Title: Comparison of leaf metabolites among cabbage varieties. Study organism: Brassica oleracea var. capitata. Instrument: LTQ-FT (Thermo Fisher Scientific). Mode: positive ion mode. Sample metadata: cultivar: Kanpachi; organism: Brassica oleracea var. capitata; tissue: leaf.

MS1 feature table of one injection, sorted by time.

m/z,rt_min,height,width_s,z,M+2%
235.161,53.33,7.6e3,24,-,-
430.371,53.36,2.1e4,44,-,-
1140.572,53.36,1.2e4,57,-,-
838.639,53.38,1.6e4,46,-,-
610.273,53.38,1.0e4,12,-,-
726.407,53.38,9.6e3,12,-,-
1125.614,53.41,2.8e4,230,-,-
810.901,53.41,2.8e4,34,-,-
555.175,53.41,1.4e4,44,-,-
236.169,53.41,1.1e4,36,-,-
777.233,53.41,1.1e4,42,-,-
1140.621,53.41,1.0e4,14,-,-
1121.642,53.43,2.5e4,70,-,-
727.395,53.43,1.5e4,34,-,-
1085.694,53.43,7.7e3,9,-,-
382.037,53.43,6.5e3,22,-,-
729.369,53.46,1.4e4,73,-,-
816.640,53.49,1.0e4,22,-,-
1035.429,53.51,1.5e4,17,-,-
851.253,53.51,1.5e4,49,1,-
497.111,53.51,1.3e4,72,-,-
818.664,53.51,9.3e3,22,-,-
1101.607,53.51,7.5e3,22,-,-
612.289,53.51,6.9e3,12,-,-
376.021,53.54,1.7e4,17,-,-
1125.762,53.54,1.4e4,75,-,-
235.186,53.54,1.2e4,17,-,-
309.997,53.56,2.8e4,13,-,-
378.018,53.56,1.5e4,17,-,-
810.454,53.56,8.5e3,36,-,-
811.899,53.56,7.1e3,11,-,-
1123.507,53.59,1.4e4,24,-,-
1123.461,53.59,5.0e3,11,-,-
811.400,53.62,1.5e4,28,-,-
235.161,53.64,1.0e4,59,-,-
726.392,53.67,3.0e4,149,-,-
309.997,53.67,2.6e4,18,-,-
818.413,53.67,1.9e4,25,-,-
1218.777,53.67,1.3e4,26,-,-
1125.542,53.67,1.1e4,97,-,-
1118.642,53.67,9.4e3,8,-,-
607.273,53.67,8.1e3,13,-,-
643.560,53.67,8.0e3,18,-,-
495.114,53.69,4.8e4,129,-,-
308.000,53.69,3.9e4,28,-,-
1370.383,53.69,2.5e4,109,-,-
376.022,53.69,1.9e4,29,-,-
729.447,53.69,1.1e4,37,-,-
999.290,53.69,1.0e4,45,-,-
391.284,53.69,6.4e3,30,-,-
430.371,53.72,1.5e4,35,-,-
1382.400,53.72,1.1e4,13,-,-
223.489,53.72,9.3e3,20,-,-
223.486,53.72,8.6e3,20,-,-
381.029,53.72,7.7e3,24,-,-
824.554,53.75,4.4e4,21,1,-
818.915,53.75,1.2e4,37,-,-
1124.796,53.75,1.2e4,76,-,-
1123.826,53.75,7.0e3,27,-,-
829.509,53.77,1.6e4,18,-,-
1286.169,53.77,1.3e4,24,-,-
610.296,53.77,1.3e4,24,-,-
824.536,53.77,1.1e4,19,-,-
1222.343,53.77,8.5e3,41,-,-
235.174,53.80,1.1e4,8,-,-
727.302,53.80,7.6e3,50,-,-
378.018,53.83,1.6e4,14,-,-
470.357,53.83,1.2e4,28,-,-
1444.406,53.86,8.9e3,24,-,-
738.507,53.86,7.3e3,23,-,-
235.164,53.88,1.3e4,36,-,-
496.118,53.88,1.1e4,16,-,-
308.000,53.91,3.4e4,6,-,-
1127.692,53.91,1.9e4,26,-,-
1035.429,53.91,9.3e3,13,-,-
1133.741,53.91,8.9e3,19,-,-
1139.697,53.94,1.4e4,22,-,-
1316.742,53.94,9.6e3,10,-,-
309.997,53.96,2.9e4,18,-,-
1219.779,53.96,1.1e4,31,-,-
223.491,53.96,9.0e3,13,-,-
1126.603,53.96,7.5e3,18,-,-
382.037,53.96,4.5e3,24,-,-
235.166,54.02,4.7e4,10,-,-
1139.730,54.02,9.9e3,34,-,-
584.473,54.04,1.5e4,34,-,-
1390.316,54.04,9.9e3,13,-,-
610.209,54.04,7.3e3,14,-,-
235.188,54.04,6.9e3,10,-,-
1121.734,54.07,8.6e3,54,-,-
1315.741,54.10,1.0e4,34,-,-
236.168,54.10,8.6e3,37,-,-
1141.578,54.10,7.1e3,21,-,-
1066.642,54.10,7.0e3,10,-,-
377.051,54.10,6.9e3,16,-,-
810.940,54.15,1.2e4,20,-,-
1124.511,54.15,8.9e3,8,-,-
235.185,54.20,1.4e4,46,-,-
810.454,54.20,8.0e3,32,-,-
309.997,54.23,2.6e4,15,-,-
924.272,54.23,1.4e4,18,-,-
811.442,54.23,5.4e3,30,-,-
540.447,54.26,1.2e4,28,-,-
380.015,54.26,4.6e3,11,-,-
223.492,54.28,1.1e4,25,-,-
1140.700,54.28,1.0e4,20,-,-
1361.768,54.28,7.5e3,22,-,-
611.263,54.28,4.4e3,10,-,-
1185.175,54.31,1.4e4,22,-,-
1118.651,54.31,1.2e4,53,-,-
359.748,54.31,1.0e4,30,-,-
381.027,54.31,6.9e3,12,-,-
610.306,54.31,5.4e3,28,-,-
1358.799,54.34,1.6e4,27,-,-
787.476,54.34,1.2e4,34,1,-
588.470,54.34,1.2e4,21,-,-
852.248,54.34,8.9e3,30,-,-
308.001,54.37,3.3e4,19,-,-
282.279,54.37,3.1e4,7,-,-
772.506,54.37,1.6e4,29,-,-
1218.776,54.37,1.2e4,38,-,-
749.521,54.37,9.9e3,12,-,-
1016.498,54.37,9.4e3,12,-,-
704.211,54.37,9.3e3,10,-,-
780.564,54.40,1.6e4,16,-,-
1124.509,54.40,7.4e3,12,-,-
767.535,54.43,1.5e4,24,-,-
866.599,54.43,1.5e4,14,-,-
496.421,54.43,1.2e4,46,-,-
771.503,54.46,4.0e4,30,-,-
1357.795,54.46,2.2e4,21,-,-
768.554,54.46,2.0e4,27,-,-
1140.579,54.46,1.4e4,74,-,-
808.558,54.46,1.2e4,16,-,-
1126.549,54.46,1.0e4,16,-,-
771.463,54.46,9.0e3,24,-,-
376.051,54.46,8.1e3,48,-,-
377.050,54.46,6.2e3,10,-,-
587.467,54.49,2.7e4,27,-,-
766.566,54.49,1.2e4,29,-,-
818.915,54.49,9.5e3,9,-,-
925.272,54.49,9.1e3,21,-,-
777.234,54.49,8.6e3,21,-,-
282.273,54.49,6.6e3,16,-,-
380.037,54.52,2.2e4,38,-,-
378.049,54.54,5.3e3,40,-,-
926.585,54.57,3.1e4,17,1,-
539.628,54.57,1.5e4,14,-,-
1118.791,54.57,6.5e3,19,-,-
1029.517,54.57,5.0e3,12,-,-
497.111,54.60,1.3e4,10,-,-
223.493,54.60,7.9e3,25,-,-
452.395,54.60,7.3e3,8,-,-
609.316,54.60,6.4e3,14,-,-
554.514,54.63,1.1e4,18,-,-
377.024,54.63,4.8e3,15,-,-
727.348,54.66,1.3e4,28,-,-
931.541,54.66,8.7e3,10,-,-
382.029,54.68,3.0e4,16,-,-
378.018,54.68,1.3e4,13,-,-
539.617,54.68,1.1e4,24,-,-
628.500,54.68,9.7e3,10,-,-
1296.367,54.68,7.3e3,28,-,-
1383.401,54.71,9.6e3,40,-,-
1119.653,54.71,9.6e3,23,1,-
810.939,54.71,6.7e3,15,-,-
308.001,54.76,3.2e4,21,-,-
772.594,54.76,1.6e4,31,1,-
926.271,54.76,8.4e3,18,-,-
934.588,54.76,8.2e3,16,-,-
1016.496,54.76,7.8e3,18,-,-
939.603,54.79,1.7e4,19,-,-
1123.508,54.79,8.5e3,39,-,-
1085.694,54.79,7.1e3,21,-,-
1118.766,54.79,6.6e3,13,-,-
842.649,54.79,6.2e3,14,-,-
864.654,54.85,1.1e4,16,-,-
842.672,54.90,3.9e4,36,1,-
235.166,54.90,2.6e4,8,-,-
266.232,54.90,1.5e4,66,-,-
999.288,54.90,8.7e3,16,-,-
1114.727,54.93,8.9e3,23,-,-
1101.608,54.93,7.3e3,16,-,-
570.509,54.95,1.6e4,14,-,-
469.354,55.04,3.1e4,72,-,-
470.357,55.04,2.3e4,10,-,-
539.620,55.04,2.2e4,16,-,-
309.002,55.04,2.1e4,21,-,-
223.497,55.04,1.3e4,13,-,-
810.455,55.07,4.2e4,21,2,-
612.290,55.07,2.9e4,11,-,-
657.266,55.07,2.3e4,21,-,-
1102.637,55.07,2.3e4,28,-,-
610.241,55.07,1.7e4,28,-,-
540.964,55.07,1.7e4,9,-,-
359.751,55.07,1.6e4,8,-,-
539.609,55.07,1.3e4,15,-,-
811.441,55.09,3.4e4,15,-,-
546.613,55.09,2.7e4,9,-,-
1124.653,55.09,2.4e4,13,-,-
